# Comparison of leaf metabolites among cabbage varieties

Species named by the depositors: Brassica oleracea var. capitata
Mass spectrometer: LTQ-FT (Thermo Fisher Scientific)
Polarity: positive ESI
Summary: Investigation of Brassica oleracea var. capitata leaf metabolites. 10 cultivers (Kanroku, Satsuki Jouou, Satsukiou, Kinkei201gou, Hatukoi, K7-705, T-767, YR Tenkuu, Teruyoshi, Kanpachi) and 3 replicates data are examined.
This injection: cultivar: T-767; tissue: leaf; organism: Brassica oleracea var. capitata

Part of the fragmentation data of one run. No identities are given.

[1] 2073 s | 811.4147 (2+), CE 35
665.8734/113
666.6179/115
680.1414/764
681.1031/105
722.6531/226
728.0661/65
736.2884/770
736.9855/999
788.1472/291
793.0989/107
801.9886/123
994.4031/75
1065.5377/105
1066.4731/74
1164.5199/229
1165.5806/179
1221.5150/74
1222.5830/66

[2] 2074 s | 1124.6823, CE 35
863.6552/30
994.6272/71
995.6787/80
1037.5898/36
1038.6501/40
1065.6431/999
1066.6000/956
1095.5994/29
1096.6622/34
1105.6548/235
1106.6147/224

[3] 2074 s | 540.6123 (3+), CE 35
195.8771/282
239.2515/291
259.3688/271
264.7503/236
301.2218/161
302.4060/369
307.0156/68
405.2414/341
430.9120/190
457.1966/108
461.5103/338
467.1741/479
497.1848/518
512.1574/545
522.5303/968
523.2473/999
801.4574/468

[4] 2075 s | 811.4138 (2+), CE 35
666.1662/138
680.1353/450
681.0233/123
722.7186/112
727.8522/62
736.6937/999
737.5078/180
788.1104/133
788.8176/70
793.2592/71
801.7293/40
1065.5267/53
1066.5498/53
1164.5046/119
1165.5122/123
1166.5647/39
1221.5662/59
1222.5383/39

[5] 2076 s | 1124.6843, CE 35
863.5426/21
864.5134/21
994.5497/55
995.6599/79
1038.6481/41
1065.6465/646
1066.6321/999
1095.6769/23
1096.7415/34
1105.6539/145
1106.6150/277

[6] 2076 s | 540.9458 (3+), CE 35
374.2481/41
455.8115/33
456.4352/71
482.8319/92
491.4638/361
497.6951/220
510.1221/118
512.3060/33
522.5405/51
523.2902/53
524.3795/50
574.1477/35
680.2228/68
736.3369/459
737.0089/999
743.7545/35
936.9256/42
1067.2656/67

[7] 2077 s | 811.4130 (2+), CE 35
666.1437/137
680.1497/524
681.0867/71
722.3959/47
723.1755/88
727.7274/44
736.6251/999
737.4698/222
788.2170/177
789.0286/42
793.2365/69
801.7444/80
1065.4583/53
1066.5066/55
1164.5885/145
1165.5764/110
1221.5573/64
1222.5955/44

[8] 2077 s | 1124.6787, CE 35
864.6056/23
994.5529/38
995.6234/52
1038.6129/36
1065.6531/427
1066.6279/999
1096.6052/41
1105.7510/120
1106.7373/242

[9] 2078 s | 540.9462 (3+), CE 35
317.9515/28
320.2926/40
361.1486/31
413.5585/54
421.1589/89
443.4077/46
491.5018/77
497.9379/72
509.6459/25
517.3591/25
523.2376/168
525.8784/244
537.9882/29
680.3477/79
728.0612/31
736.3791/399
736.9948/999
809.7174/35

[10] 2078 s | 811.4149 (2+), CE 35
665.7874/84
666.4949/127
680.1357/645
681.0109/134
722.7494/162
723.4862/81
736.3029/514
737.0051/999
788.1962/217
788.9615/113
793.8193/131
801.7254/74
1065.5978/83
1066.5713/80
1164.5024/155
1165.6035/162
1221.6559/54
1222.6306/98

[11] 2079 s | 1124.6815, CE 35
994.5437/46
995.6429/73
1038.6691/39
1065.6670/598
1066.6055/999
1067.6426/24
1096.6331/42
1105.6506/152
1106.6298/257

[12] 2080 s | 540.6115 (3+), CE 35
283.5533/61
315.6520/81
374.2520/52
395.5197/57
449.1792/99
455.0833/51
498.3719/83
512.3965/53
520.9365/51
523.1587/306
524.3464/51
524.9728/68
568.9794/110
576.7890/42
582.5704/43
736.7446/999
809.9526/51
1148.6111/57

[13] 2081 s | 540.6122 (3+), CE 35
185.1644/191
259.1960/98
267.1371/106
327.1383/106
334.2574/84
339.3918/297
361.3669/93
412.0204/151
419.4982/220
449.3016/106
494.4924/120
495.3132/295
496.3184/999
497.4423/209
511.2602/116
512.0940/110
522.8381/480
523.6024/432

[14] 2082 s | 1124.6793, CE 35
994.6052/36
995.6060/71
1038.6125/41
1065.6626/491
1066.6061/999
1067.6074/21
1096.6631/38
1105.6655/115
1106.6255/258

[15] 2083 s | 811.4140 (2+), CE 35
666.2056/145
679.7537/216
680.4732/423
722.4741/81
723.1912/113
727.8218/56
736.6655/999
737.4653/255
788.1594/212
789.0201/69
793.6498/117
801.9444/61
1065.4755/61
1164.5354/138
1165.5874/139
1166.5327/58
1221.5840/70
1222.5964/57

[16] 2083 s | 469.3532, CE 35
212.9915/324
228.9360/241
230.9756/333
250.9621/156
280.9485/138
335.1991/367
339.1900/122
341.2236/142
352.3754/130
377.7437/111
423.4056/194
425.3924/222
432.9642/122
445.7403/156
451.3246/999
452.1764/173
453.9815/163
459.7795/209

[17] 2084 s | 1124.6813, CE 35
864.6292/20
994.6487/62
995.6582/72
1037.5763/28
1038.5928/34
1062.6144/21
1065.6252/862
1066.6255/999
1095.5732/29
1096.6083/40
1105.6466/202
1106.6753/232

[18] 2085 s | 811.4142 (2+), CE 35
666.1600/201
680.0983/820
680.9701/150
722.6697/201
727.6962/49
736.3461/919
736.9879/999
788.1436/369
793.6197/126
801.8073/58
994.5049/65
1065.4617/118
1066.4956/85
1164.5461/266
1165.5731/193
1166.5793/51
1221.5476/98
1222.6295/75

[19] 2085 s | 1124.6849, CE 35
863.4001/26
864.5536/22
994.5488/83
995.5897/66
1037.5970/32
1038.5691/41
1065.6039/961
1066.5940/999
1095.6873/29
1096.6323/34
1105.6311/219
1106.6061/233

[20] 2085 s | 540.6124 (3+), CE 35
253.1963/127
286.0679/109
297.0721/71
327.4005/328
339.9739/160
368.4388/67
404.7349/309
472.9926/51
482.1286/406
490.5730/188
491.3951/155
521.4904/54
523.2111/80
525.0408/207
682.3340/234
736.4516/999
757.0251/115
1193.5690/236

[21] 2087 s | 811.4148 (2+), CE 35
666.5506/101
679.7853/176
680.3861/394
681.0488/99
722.7891/131
736.6913/999
737.4831/324
788.2808/194
789.0938/70
793.6197/97
801.8483/50
994.5189/54
1065.4836/48
1066.4548/65
1164.5938/119
1165.5472/162
1166.5940/52
1222.6238/77

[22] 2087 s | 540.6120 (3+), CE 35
263.4136/255
298.1178/232
308.1555/80
341.3518/133
419.6669/135
443.3555/348
456.0890/254
467.3429/472
481.3270/257
483.5561/121
487.0934/575
496.7363/291
512.3856/104
522.4366/999
525.2195/880
525.8386/188
736.6015/749
793.7789/197

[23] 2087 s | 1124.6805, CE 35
864.5195/26
994.5750/35
995.5723/70
1038.7317/23
1065.7306/457
1066.6438/999
1096.7262/44
1105.7500/95
1106.6707/267

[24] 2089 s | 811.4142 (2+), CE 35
665.8180/61
666.4634/74
680.0679/433
681.0292/102
722.6231/100
727.7922/56
736.6208/999
737.4459/176
788.1176/128
788.9313/62
792.9830/36
793.7230/77
801.6699/44
1065.4686/47
1164.5498/122
1165.5670/117
1221.6508/53
1222.5848/53

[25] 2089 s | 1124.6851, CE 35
863.4929/21
864.4706/21
994.5934/64
995.6367/69
1037.6589/28
1038.6390/36
1065.7034/781
1066.6383/999
1095.6156/29
1096.7021/40
1105.6963/192
1106.6943/260

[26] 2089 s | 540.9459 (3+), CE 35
280.1933/41
301.4706/25
309.9031/39
327.1612/32
332.5178/36
368.8159/32
439.3085/47
440.9756/36
453.6300/49
456.3547/42
491.2356/408
497.4723/83
509.9026/114
525.6590/59
583.2463/42
679.9860/55
736.5883/999
1222.6116/45

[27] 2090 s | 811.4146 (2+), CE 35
666.2108/143
680.1782/401
680.9488/170
722.3589/32
723.0587/141
728.1691/36
736.8892/999
737.9078/42
780.3105/33
788.3838/173
793.6828/60
801.8508/41
1065.4802/34
1066.4645/52
1164.6217/91
1165.5820/141
1166.6177/47
1222.5977/76

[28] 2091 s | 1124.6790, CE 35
864.5551/25
994.7014/43
995.6766/75
1038.5908/38
1065.6208/539
1066.6030/999
1067.6575/23
1096.6016/46
1105.5897/105
1106.6027/297

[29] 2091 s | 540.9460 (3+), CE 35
481.9415/21
484.4286/30
489.3627/28
491.3223/184
504.4750/39
509.4796/34
626.3860/26
736.6868/999
738.2767/26

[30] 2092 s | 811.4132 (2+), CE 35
666.0588/134
679.8470/226
680.5040/285
722.6455/119
736.6178/999
737.5356/147
788.1114/153
789.0793/37
793.4426/49
794.1976/41
801.7224/59
994.4272/30
1065.5496/58
1066.5214/45
1164.5560/130
1165.5392/98
1221.5327/56
1222.5608/52

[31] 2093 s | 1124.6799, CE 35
864.5081/21
994.5751/45
995.5837/63
1038.6368/47
1065.6541/540
1066.6331/999
1067.5935/21
1095.7255/22
1096.7793/42
1105.6699/102
1106.5944/259

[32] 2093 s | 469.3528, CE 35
215.1593/188
230.9522/328
325.3017/98
334.9057/135
337.9250/121
381.3548/93
384.2936/187
385.1819/165
410.4125/115
424.4841/110
425.3574/256
428.0339/204
433.0535/209
436.8463/123
449.1490/213
450.9452/623
451.9874/999
459.8292/239

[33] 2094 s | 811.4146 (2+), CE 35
666.0964/123
679.8007/258
680.5363/339
722.3621/67
723.0878/107
727.6797/41
736.6119/999
737.4792/173
788.1340/174
788.9866/46
793.6459/73
801.7912/46
1065.5698/61
1066.5406/49
1164.5725/166
1165.5176/129
1221.5785/62
1222.5852/60

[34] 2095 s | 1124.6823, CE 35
994.5251/45
995.6693/64
1037.7751/26
1038.6791/37
1065.6467/621
1066.6428/999
1067.6342/23
1095.6925/33
1096.8002/43
1105.7196/143
1106.6787/239

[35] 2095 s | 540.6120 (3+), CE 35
215.1699/257
220.3353/131
232.1812/75
277.3254/253
346.2715/91
349.9535/534
408.3497/194
410.3963/98
421.2712/237
482.0182/607
497.9402/967
500.0312/91
512.0286/102
519.7534/999
522.5339/618
523.3754/396
528.7861/269
626.5408/327

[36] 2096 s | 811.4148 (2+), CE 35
666.1188/139
680.1486/479
681.0380/75
722.3321/62
723.0486/119
728.4457/36
736.6006/999
737.4568/169
788.1285/178
789.0112/41
793.2258/69
793.8746/47
801.7127/46
1065.4724/90
1066.5538/41
1164.5270/127
1165.5247/111
1221.5894/53

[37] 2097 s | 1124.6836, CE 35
994.5984/60
995.6619/69
1038.6971/34
1065.6884/610
1066.6639/999
1095.6594/23
1096.6794/35
1105.6628/138
1106.6071/260

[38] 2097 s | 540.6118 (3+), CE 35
213.2285/218
221.0601/215
312.1022/253
320.1188/52
360.2396/149
396.2039/91
449.3448/249
456.5309/246
460.3794/57
471.8546/355
481.6141/67
482.9428/407
522.6488/999
580.9127/62
736.5683/847
808.2301/265

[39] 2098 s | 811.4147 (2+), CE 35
666.1651/216
680.1204/726
680.9178/240
722.6296/177
723.5251/72
736.4631/708
737.0657/999
788.2977/300
793.1769/84
794.0300/85
801.7728/83
1065.5454/70
1066.5500/74
1164.5244/200
1165.4940/234
1166.4990/100
1221.5425/78
1222.5457/109

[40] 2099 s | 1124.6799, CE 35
863.4657/27
864.5504/23
994.5844/76
995.6632/74
1037.6158/33
1038.6167/41
1065.6272/999
1066.6130/990
1095.6270/35
1096.6664/30
1105.6252/238
1106.7052/236

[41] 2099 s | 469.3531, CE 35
230.9301/126
283.0350/182
325.0905/107
325.9752/169
341.1723/243
342.3024/322
352.1763/102
371.1933/175
379.7550/308
389.2357/173
413.0910/141
423.2723/304
424.2273/206
427.9590/160
430.7652/637
438.3044/247
451.2971/999
452.4292/164

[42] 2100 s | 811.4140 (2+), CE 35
665.8099/57
666.4569/91
680.1129/453
680.9985/108
722.7039/170
736.6699/999
737.5101/172
788.1733/185
789.0398/53
793.1152/74
794.1155/52
1065.5391/65
1066.4614/50
1164.5557/122
1165.5670/137
1166.6003/51
1221.6317/60
1222.6320/54

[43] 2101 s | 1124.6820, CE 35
863.5880/28
994.6162/76
995.6067/69
1037.6824/29
1038.7242/32
1065.6422/999
1066.6162/971
1095.6003/37
1096.6343/39
1105.6732/233
1106.6498/218

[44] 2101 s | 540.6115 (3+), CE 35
220.9731/199
249.2307/152
405.3039/205
417.5317/155
432.4661/474
462.2332/188
463.0592/127
467.2227/121
482.5876/172
490.4389/378
496.3954/222
504.1772/119
522.1041/999
523.3757/639
654.0204/555
679.6927/415
736.6102/409
897.5318/402

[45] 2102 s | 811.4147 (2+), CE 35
666.2393/148
680.0737/502
680.9167/113
722.6324/124
723.5037/40
736.6375/999
737.4732/255
787.8372/94
788.4801/195
793.2657/78
794.1375/64
801.7684/53
1065.4995/87
1066.5455/45
1164.4998/149
1165.5657/148
1221.5513/66
1222.5493/68

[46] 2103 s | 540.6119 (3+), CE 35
191.8544/216
206.1781/262
313.1785/295
327.1118/302
336.1761/123
340.1138/160
341.0195/203
356.1293/208
427.2389/201
496.0009/449
499.3400/640
512.2952/116
520.3845/994
521.7441/356
523.2617/999
532.1595/372
736.4637/542
748.1039/117

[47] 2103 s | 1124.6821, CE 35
863.5781/20
864.4752/20
994.5778/50
995.5974/74
1037.6536/29
1038.6128/33
1065.6456/747
1066.6173/999
1095.5980/32
1096.6460/38
1105.7200/172
1106.6375/221

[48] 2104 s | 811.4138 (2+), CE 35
665.9863/180
680.0600/820
680.9977/170
722.6876/185
727.8742/100
736.3032/814
737.0262/999
737.9637/58
788.1823/327
793.2072/95
794.0686/95
801.7125/74
1065.5144/131
1066.5529/75
1164.5083/267
1165.5908/182
1221.5845/81
1222.5559/107

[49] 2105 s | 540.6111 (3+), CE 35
221.0254/144
223.1396/270
287.1377/238
303.1257/143
437.7676/399
440.3220/361
464.2795/473
467.5661/158
494.3492/436
495.8154/999
504.1655/225
511.6760/312
522.4212/204
529.2899/441
531.3729/194
656.9941/300
674.7119/194
1136.1658/154

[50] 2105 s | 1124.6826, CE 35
994.4404/26
995.5693/77
1038.5835/39
1065.6533/398
1066.6079/999
1096.6898/39
1105.5615/85
1106.6090/263

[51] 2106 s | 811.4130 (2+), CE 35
666.1439/128
679.8559/195
680.5116/391
722.7169/122
727.8287/43
736.6661/999
737.4627/243
787.9699/114
788.6555/139
793.2410/44
794.1414/59
802.1964/42
1065.4705/58
1066.4811/67
1164.5837/109
1165.6007/126
1221.5914/42
1222.6249/66

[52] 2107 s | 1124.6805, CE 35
863.5728/24
864.5796/21
994.5519/54
995.5745/77
1037.6545/30
1038.6255/32
1065.6094/749
1066.6083/999
1095.6172/21
1096.6389/40
1105.6415/170
1106.6248/244

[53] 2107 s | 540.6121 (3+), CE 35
297.3457/192
327.1747/226
362.4206/234
363.2130/394
368.9534/301
405.3107/241
419.3212/659
427.1901/521
431.2491/192
459.3128/308
482.7720/571
487.4558/302
512.1226/538
520.0275/302
522.4391/780
523.2725/278
736.4438/999
1221.4762/185

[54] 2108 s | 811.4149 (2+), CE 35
666.2439/198
680.1519/635
681.0734/92
722.7134/150
723.5038/58
728.0638/79
736.2823/385
736.9989/999
787.8016/63
788.5390/202
793.6370/117
1065.4424/83
1066.5394/62
1164.5337/166
1165.5469/166
1166.6193/54
1221.6488/66
1222.6105/59

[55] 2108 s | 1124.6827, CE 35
864.5957/21
994.6099/40
995.5859/77
1038.6780/28
1065.6147/544
1066.6301/999
1067.5786/22
1096.6210/37
1105.6564/121
1106.6548/248

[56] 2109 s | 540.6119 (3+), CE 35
256.1362/122
310.2968/25
324.3744/119
327.0581/340
328.3228/95
332.3821/50
341.1194/28
395.1944/22
406.6793/237
447.7965/217
471.9503/48
491.2635/33
494.0836/84
511.8323/28
513.2762/234
523.4442/131
525.9608/140
736.4560/999

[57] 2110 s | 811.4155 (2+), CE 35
666.1087/164
666.9099/69
680.1227/747
680.9451/125
722.6639/170
727.7133/74
736.3359/734
736.9986/999
788.1953/258
788.9302/85
793.3000/111
794.0562/88
801.7594/95
1065.5032/119
1066.5060/68
1164.5115/206
1165.5349/160
1221.5731/78

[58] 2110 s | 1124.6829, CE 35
864.4745/22
899.4664/21
994.5398/34
995.6656/61
1038.6642/37
1065.6670/416
1066.6057/999
1096.5842/34
1105.7119/107
1106.6458/232

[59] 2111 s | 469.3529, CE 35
253.8768/341
312.1839/440
331.2941/412
356.9722/348
359.4075/334
374.3486/458
379.4471/340
380.9873/979
390.9904/464
395.1921/383
405.9789/361
412.9416/999
415.7841/483
421.1097/434
425.2066/411
427.9250/756
451.1540/725
452.3679/475

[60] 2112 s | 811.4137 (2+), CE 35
666.2319/120
666.9706/42
679.8339/205
680.5630/420
722.7590/168
727.7440/41
736.6671/999
737.4782/306
788.3038/170
789.0563/67
793.7576/73
1065.4924/63
1066.4843/46
1164.5419/125
1165.5352/145
1166.6964/39
1221.5742/50
1222.5453/66

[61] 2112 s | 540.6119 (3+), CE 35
207.1333/196
218.1591/437
259.2079/135
319.0452/272
327.2443/225
329.1077/212
355.0737/135
378.9307/395
408.0798/131
411.8793/234
461.6893/319
467.4857/354
471.8679/280
482.2090/999
507.0888/174
512.2016/158
523.2992/956
808.5012/347

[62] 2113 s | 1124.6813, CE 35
863.6185/20
994.5859/85
995.6267/60
1037.6675/34
1038.6891/40
1065.6885/999
1066.6073/877
1095.6727/34
1096.6526/34
1105.6460/225
1106.6134/238

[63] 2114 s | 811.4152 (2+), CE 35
666.1489/105
679.7988/182
680.5335/511
722.3746/51
723.0381/109
728.1039/65
736.7562/999
737.4966/190
788.1657/165
789.1125/50
793.5818/79
994.5354/41
1065.4205/64
1066.4470/58
1164.6041/132
1165.6290/177
1221.4589/80
1222.5630/65

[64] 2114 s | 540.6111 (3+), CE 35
214.3818/224
269.0377/412
310.0001/460
422.2131/500
427.5247/376
438.1526/118
445.2510/366
476.2734/354
490.5949/369
491.2692/999
496.1902/112
522.6879/151
523.3054/280
525.2360/135
526.2011/168
566.3585/264
736.3513/499
924.5589/95

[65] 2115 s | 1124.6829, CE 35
994.7236/59
995.5758/54
1037.7191/25
1038.7068/44
1065.7024/620
1066.6699/999
1096.7498/37
1105.7188/146
1106.6500/236

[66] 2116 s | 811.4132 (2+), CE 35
666.1475/101
680.2230/375
681.0683/116
722.7777/99
723.5069/35
728.2128/39
736.8737/999
737.8934/58
788.4614/191
794.0404/91
802.5634/40
995.4634/35
1065.4915/38
1066.5640/51
1164.6581/71
1165.5858/134
1166.6671/43
1222.5516/66

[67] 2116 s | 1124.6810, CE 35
863.5179/21
864.5182/23
994.5841/72
995.5928/60
1037.6575/37
1038.7095/36
1065.6688/999
1066.6418/981
1095.6678/41
1096.6711/36
1105.7146/238
1106.6672/251

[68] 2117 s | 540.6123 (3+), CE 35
227.1295/94
239.2899/110
295.1999/75
327.1432/237
345.3206/110
449.2620/120
458.2775/184
459.1807/145
484.1049/163
489.3545/228
494.2103/104
506.9641/91
522.3883/999
523.4677/150
529.3539/352
736.3053/144
810.4244/152
1037.8156/170

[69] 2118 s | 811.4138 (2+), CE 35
666.2118/121
680.1567/471
680.9471/104
722.7415/129
723.5943/44
728.0076/76
736.6219/999
737.4931/241
788.1246/186
793.2003/72
794.0703/66
994.4266/53
1065.5243/99
1066.4893/48
1164.5221/148
1165.6118/121
1221.6501/72
1222.6669/53

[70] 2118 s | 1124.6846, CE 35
863.4774/23
994.6177/76
995.7067/74
1037.6028/27
1038.6681/41
1065.6654/970
1066.6382/999
1095.6771/40
1096.7137/44
1105.6128/219
1106.6262/270

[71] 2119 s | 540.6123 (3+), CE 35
287.2232/63
292.0067/128
304.8987/243
370.4318/763
383.2733/138
395.5762/68
411.0447/224
467.4863/173
470.6664/354
485.3730/471
499.6819/400
505.3820/385
509.3941/150
523.2977/999
528.9178/916
564.4675/105
680.6753/696
736.3968/853

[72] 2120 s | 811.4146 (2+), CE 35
665.7684/89
666.4865/97
680.1857/663
722.6917/148
736.6310/999
737.4400/214
787.7994/85
788.5281/153
793.2372/89
794.0587/44
994.3697/45
1065.4258/61
1066.5447/48
1164.4753/153
1165.4838/129
1166.4846/51
1221.6271/64
1222.5399/54

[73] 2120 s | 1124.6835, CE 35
863.5031/23
864.5800/21
994.6456/78
995.7145/58
1037.6239/34
1038.6038/42
1065.6211/999
1066.6007/975
1095.6161/43
1096.6543/36
1105.6539/219
1106.6454/228

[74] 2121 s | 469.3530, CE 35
213.2334/293
231.0251/354
310.0634/232
323.0648/203
337.0043/285
337.7918/445
347.3493/396
403.2668/350
406.1487/297
408.7009/711
425.0208/262
428.1898/999
432.7051/169
433.3767/527
437.5106/381
438.9942/253
442.8520/213
451.1393/917
